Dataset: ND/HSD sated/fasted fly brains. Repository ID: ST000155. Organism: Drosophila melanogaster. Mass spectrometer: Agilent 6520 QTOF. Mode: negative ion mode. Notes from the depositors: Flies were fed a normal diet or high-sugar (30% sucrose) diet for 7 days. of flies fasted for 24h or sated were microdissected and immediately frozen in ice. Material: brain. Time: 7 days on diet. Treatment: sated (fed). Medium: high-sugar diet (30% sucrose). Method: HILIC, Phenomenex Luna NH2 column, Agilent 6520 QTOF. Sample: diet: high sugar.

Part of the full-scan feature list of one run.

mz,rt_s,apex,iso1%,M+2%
140.939,831,9.2e2,-,-
254.899,831,8.7e2,-,-
238.901,831,7.9e2,-,-
195.085,833,2.0e3,-,-
247.045,833,1.2e3,-,-
115.076,833,1.1e3,-,-
124.963,833,7.3e2,-,-
156.988,834,1.3e3,-,-
336.901,834,1.2e3,-,-
196.931,834,8.5e2,-,-
176.928,835,1.4e3,-,-
217.003,835,1.1e3,-,-
956.974,836,1.2e3,-,-
178.057,836,8.9e2,-,-
129.092,837,6.9e2,-,-
993.001,839,1.2e3,91,-
156.985,840,9.5e2,-,-
283.264,841,1.2e3,-,-
220.887,841,9.9e2,-,-
989.979,844,1.1e3,-,-
233.048,845,9.2e2,-,-
140.937,846,9.1e2,-,-
238.897,846,7.7e2,-,-
178.060,846,7.5e2,-,-
990.477,847,1.2e3,36,-
1000.949,847,8.9e2,-,-
1001.478,847,6.8e2,-,-
216.922,847,6.4e2,-,-
998.470,847,6.4e2,-,-
310.894,848,1.3e3,-,-
990.991,848,8.2e2,-,-
364.887,849,8.0e2,-,-
292.893,850,1.7e3,-,-
247.042,850,1.3e3,-,-
285.100,851,7.6e2,-,-
121.029,851,7.4e2,-,-
211.060,852,7.7e2,-,-
998.457,852,7.0e2,-,-
195.049,853,1.1e3,-,-
986.977,854,7.7e2,88,-
254.901,855,9.9e2,-,-
198.964,855,8.3e2,-,-
227.202,855,7.7e2,-,-
174.061,855,6.7e2,-,-
966.476,856,1.6e3,-,-
198.959,857,8.5e2,-,-
984.456,857,7.6e2,80,-
156.987,858,1.2e3,-,-
975.961,858,1.0e3,99,-
270.928,858,8.1e2,-,-
983.978,858,7.3e2,-,-
199.170,859,7.7e2,-,-
230.915,859,7.2e2,-,-
254.959,860,1.5e3,-,-
294.888,860,7.2e2,-,-
211.061,862,7.8e2,-,-
174.108,863,8.9e2,-,-
973.971,863,6.5e2,-,-
235.181,865,7.9e2,-,-
950.957,866,1.4e3,-,-
951.457,869,1.3e3,81,-
270.880,870,1.1e3,-,-
214.927,872,9.3e2,-,-
254.903,873,7.0e2,-,-
1002.921,875,1.2e3,-,-
338.079,875,1.2e3,-,-
288.908,878,1.1e3,-,-
233.045,878,7.0e2,-,-
214.922,879,9.9e2,-,-
325.019,881,7.2e2,-,-
247.041,882,1.0e3,-,-
370.868,882,6.9e2,-,-
143.105,884,1.0e3,-,-
330.903,888,8.2e2,-,-
1030.012,888,7.9e2,-,-
195.084,889,1.0e3,-,-
274.880,889,6.4e2,-,-
234.920,890,9.9e2,-,-
121.029,890,8.0e2,-,-
176.931,890,7.6e2,-,-
143.108,891,9.6e2,-,-
352.860,891,7.7e2,-,-
254.959,892,1.3e3,-,-
220.886,892,9.1e2,-,-
152.936,892,6.6e2,-,-
217.003,893,9.4e2,-,-
270.931,893,9.0e2,-,-
691.978,894,7.4e2,-,-
192.955,895,9.4e2,-,-
188.939,896,1.1e3,-,-
336.896,899,1.4e3,-,-
198.961,900,6.9e2,-,-
214.918,901,1.1e3,-,-
366.887,901,7.0e2,-,-
293.890,901,6.8e2,-,-
220.886,902,9.4e2,-,-
176.929,902,7.4e2,-,-
247.045,903,1.1e3,-,-
283.263,905,9.3e2,-,-
156.988,905,8.9e2,-,-
253.020,906,7.6e2,-,-
352.855,907,8.5e2,-,-
192.952,908,8.2e2,-,-
150.936,908,7.5e2,-,-
294.892,908,7.4e2,-,-
330.901,909,6.8e2,-,-
195.082,910,7.8e2,-,-
287.912,910,7.1e2,-,-
827.222,911,9.7e2,39,-
325.017,911,6.5e2,-,-
270.927,912,8.0e2,-,-
333.060,912,6.5e2,-,-
248.870,912,6.3e2,-,-
270.882,914,1.5e3,-,-
274.876,914,6.3e2,-,-
233.047,915,6.7e2,-,-
364.889,920,1.3e3,-,-
156.986,921,1.1e3,-,-
171.138,922,9.3e2,-,-
691.975,923,6.9e2,-,-
294.887,924,9.8e2,-,-
217.000,924,7.1e2,-,-
352.859,925,8.9e2,-,-
188.902,926,1.1e3,-,-
254.897,926,6.6e2,-,-
122.967,927,8.0e2,-,-
235.181,927,6.8e2,-,-
258.921,928,1.7e3,-,-
204.911,928,9.2e2,-,-
270.880,929,1.4e3,-,-
220.887,929,1.2e3,-,-
370.865,929,1.0e3,-,-
212.912,929,9.2e2,-,-
248.872,929,8.1e2,-,-
214.913,930,1.2e3,-,-
211.060,930,7.7e2,-,-
285.098,931,7.2e2,-,-
396.861,931,6.7e2,-,-
293.890,932,9.3e2,-,-
140.938,932,7.5e2,-,-
156.988,933,1.1e3,-,-
137.935,934,6.4e2,-,-
204.914,935,8.6e2,-,-
192.954,935,8.0e2,-,-
150.942,936,9.3e2,-,-
352.859,937,8.3e2,-,-
293.889,937,7.3e2,-,-
236.860,939,6.7e2,-,-
150.939,940,9.7e2,-,-
325.007,942,1.2e3,-,-
362.960,942,6.6e2,-,-
209.978,943,1.4e3,-,-
340.977,943,9.1e2,-,-
461.947,943,6.5e2,-,-
71.014,944,1.2e3,-,-
171.984,944,8.6e2,-,-
303.929,944,8.0e2,-,-
343.950,944,7.8e2,-,-
88.041,945,1.7e3,-,-
225.952,945,8.6e2,-,-
167.021,945,8.3e2,-,-
114.019,947,1.5e3,-,-
487.098,947,6.5e2,-,-
257.922,948,6.4e2,-,-
156.990,950,6.6e2,-,-
339.024,951,7.6e2,-,-
397.986,952,1.8e3,-,-
223.994,952,9.9e2,-,-
270.878,952,8.8e2,-,-
239.968,952,7.2e2,-,-
317.038,953,2.1e3,-,-
1000.923,953,1.1e3,-,-
339.019,953,8.5e2,-,-
301.065,955,1.7e3,-,-
562.035,955,1.1e3,-,-
102.056,955,8.4e2,-,-
398.987,955,6.4e2,-,-
315.081,956,1.8e3,-,-
194.938,956,1.0e3,-,-
141.018,956,1.0e3,-,-
317.944,956,8.2e2,-,-
301.968,960,6.6e2,-,-
220.889,963,1.1e3,-,-
270.882,964,1.1e3,-,-
396.868,964,6.9e2,-,-
311.898,965,7.3e2,-,-
270.928,965,6.7e2,-,-
196.905,965,6.4e2,-,-
152.934,966,7.9e2,-,-
204.913,967,9.8e2,-,-
176.982,967,8.5e2,-,-
134.935,969,7.3e2,-,-
140.938,971,7.5e2,-,-
247.041,972,7.6e2,-,-
134.971,973,6.4e2,-,-
214.911,975,1.0e3,-,-
293.889,976,7.9e2,-,-
1030.017,976,6.6e2,-,-
156.985,977,7.5e2,-,-
236.862,979,1.3e3,-,-
293.893,980,7.3e2,-,-
214.916,981,1.1e3,-,-
270.878,982,1.6e3,-,-
192.953,982,6.5e2,-,-
235.180,985,6.4e2,-,-
269.064,989,1.0e3,-,-
212.907,989,9.8e2,-,-
312.898,989,7.0e2,-,-
308.836,990,6.9e2,-,-
176.929,990,6.6e2,-,-
204.914,992,8.9e2,-,-
141.019,992,7.7e2,-,-
248.869,993,1.3e3,-,-
220.887,994,2.0e3,-,-
194.939,994,1.4e3,-,-
60.993,994,8.2e2,-,-
247.044,994,6.9e2,-,-
154.062,994,6.7e2,-,-
335.904,994,6.5e2,-,-
247.041,995,6.5e2,-,-
196.906,996,1.1e3,-,-
1041.032,996,8.5e2,-,-
140.937,997,9.4e2,-,-
249.020,997,8.2e2,-,-
277.088,997,6.9e2,-,-
198.953,998,6.6e2,-,-
204.912,999,8.8e2,-,-
186.974,999,6.5e2,-,-
270.930,1002,8.7e2,-,-
236.862,1003,1.5e3,-,-
212.909,1003,1.1e3,-,-
274.882,1003,1.0e3,-,-
115.076,1003,6.6e2,-,-
194.936,1004,1.4e3,-,-
208.069,1004,7.1e2,-,-
188.903,1008,1.8e3,-,-
230.859,1008,8.6e2,-,-
156.944,1009,2.0e3,-,-
192.952,1009,8.8e2,-,-
412.822,1009,7.8e2,-,-
312.897,1009,7.3e2,-,-
114.926,1010,1.9e3,-,-
171.138,1010,9.3e2,-,-
190.898,1010,8.5e2,-,-
165.020,1012,8.3e2,-,-
121.032,1013,1.1e3,-,-
212.912,1014,1.3e3,-,-
128.035,1014,1.1e3,-,-
156.987,1015,8.9e2,-,-
165.021,1015,8.0e2,-,-
168.041,1017,7.8e2,-,-
396.863,1019,1.3e3,-,-
274.879,1020,1.5e3,-,-
194.902,1020,7.9e2,-,-
412.824,1020,7.8e2,-,-
311.899,1021,7.5e2,-,-
257.922,1021,7.4e2,-,-
176.044,1022,1.0e3,-,-
230.912,1022,6.6e2,-,-
296.087,1023,1.3e3,-,-
141.017,1023,1.1e3,-,-
1030.012,1023,8.3e2,-,-
115.074,1023,7.7e2,-,-
983.998,1023,7.2e2,-,-
182.058,1024,9.0e2,-,-
274.883,1026,1.4e3,-,-
371.865,1026,7.1e2,-,-
145.061,1027,1.2e3,-,-
249.019,1027,9.8e2,-,-
134.970,1028,7.3e2,-,-
233.060,1028,7.3e2,-,-
98.954,1028,6.5e2,-,-
174.060,1029,6.8e2,-,-
137.936,1031,1.0e3,-,-
176.047,1031,9.6e2,-,-
173.105,1032,1.9e3,-,-
150.935,1032,1.6e3,-,-
325.019,1032,7.4e2,-,-
176.930,1032,7.1e2,-,-
259.920,1032,6.4e2,-,-
274.879,1033,1.4e3,-,-
194.935,1033,1.4e3,-,-
272.879,1033,6.9e2,-,-
196.904,1034,1.4e3,-,-
186.972,1034,7.1e2,-,-
257.926,1035,8.8e2,-,-
338.898,1035,7.1e2,-,-
155.061,1035,6.9e2,-,-
1002.921,1036,1.5e3,-,-
208.069,1036,7.8e2,-,-
115.077,1036,6.9e2,-,-
1000.923,1038,1.1e3,-,-
176.045,1038,1.0e3,-,-
268.902,1038,8.5e2,-,-
956.964,1038,7.8e2,-,-
272.876,1038,7.5e2,-,-
192.951,1038,6.5e2,-,-
247.044,1039,1.1e3,-,-
490.799,1039,9.1e2,-,-
268.898,1039,7.9e2,-,-
152.932,1040,1.2e3,-,-
346.877,1040,1.0e3,-,-
235.180,1040,6.9e2,-,-
217.988,1040,6.6e2,-,-
173.103,1041,1.6e3,-,-
337.898,1041,1.1e3,-,-
313.930,1041,6.9e2,-,-
311.904,1043,1.2e3,-,-
196.903,1045,1.3e3,-,-
430.832,1045,1.0e3,-,-
194.902,1045,8.4e2,-,-
270.882,1046,1.7e3,-,-
171.139,1048,9.8e2,-,-
204.913,1048,6.7e2,-,-
354.855,1049,1.2e3,-,-
335.903,1049,1.1e3,-,-
312.903,1052,1.1e3,-,-
338.897,1052,9.9e2,-,-
98.952,1053,7.6e2,-,-
397.863,1054,9.3e2,-,-
198.956,1055,7.8e2,-,-
176.979,1055,7.6e2,-,-
233.059,1056,8.3e2,-,-
534.812,1056,7.8e2,-,-
208.071,1056,7.7e2,-,-
490.807,1058,7.6e2,-,-
247.040,1059,8.6e2,-,-
143.110,1060,8.4e2,-,-
367.886,1060,6.4e2,-,-
220.888,1061,9.0e2,-,-
414.873,1061,7.5e2,-,-
165.019,1062,8.1e2,-,-
171.006,1063,2.0e3,-,-
173.099,1063,1.3e3,-,-
268.901,1063,1.2e3,-,-
188.904,1063,9.6e2,-,-
259.922,1063,7.9e2,-,-
365.888,1064,1.0e3,-,-
295.993,1065,8.3e2,-,-
176.045,1066,1.1e3,-,-
456.833,1068,6.9e2,-,-
176.930,1068,6.5e2,-,-
173.101,1070,1.3e3,-,-
270.931,1070,8.1e2,-,-
365.888,1073,1.3e3,-,-
1041.038,1075,1.4e3,26,-
1000.923,1075,1.4e3,-,-
691.975,1075,1.2e3,-,-
807.986,1075,8.4e2,-,-
353.854,1075,8.0e2,-,-
198.953,1075,7.2e2,-,-
983.997,1075,6.9e2,-,-
143.107,1076,1.0e3,-,-
239.020,1077,1.1e3,-,-
94.981,1077,1.0e3,-,-
414.865,1079,8.5e2,-,-
290.907,1079,7.9e2,-,-
211.929,1080,7.5e2,-,-
194.938,1081,1.8e3,-,-
134.973,1081,7.7e2,-,-
353.858,1081,7.1e2,-,-
311.902,1082,1.6e3,-,-
122.968,1082,7.0e2,-,-
176.927,1082,6.4e2,-,-
204.911,1082,6.3e2,-,-
227.200,1082,6.3e2,-,-
442.866,1084,1.7e3,32,-
196.904,1085,1.7e3,-,-
233.062,1085,1.0e3,-,-
270.887,1086,1.3e3,-,-
956.974,1086,1.1e3,-,-
1030.011,1086,8.1e2,-,-
165.021,1086,6.8e2,-,-
120.038,1086,6.5e2,-,-
192.903,1087,1.5e3,-,-
444.863,1087,9.0e2,-,-
186.973,1087,7.5e2,-,-
314.902,1087,6.5e2,-,-
289.908,1088,1.0e3,-,-
171.138,1089,9.2e2,-,-
259.919,1090,1.0e3,-,-
367.889,1091,7.1e2,-,-
209.934,1092,8.5e2,-,-
353.860,1092,7.1e2,-,-
413.826,1092,6.4e2,-,-
257.924,1093,1.1e3,-,-
215.912,1093,6.6e2,-,-
173.107,1095,1.0e3,-,-
98.953,1095,9.7e2,-,-
371.869,1096,1.2e3,-,-
150.936,1098,1.9e3,-,-
439.872,1098,7.4e2,-,-
257.922,1099,1.5e3,-,-
290.904,1100,8.3e2,-,-
353.855,1100,8.3e2,-,-
194.939,1101,1.6e3,-,-
192.901,1101,1.2e3,-,-
275.880,1101,6.4e2,-,-
344.030,1102,8.1e2,-,-
304.062,1104,1.3e3,-,-
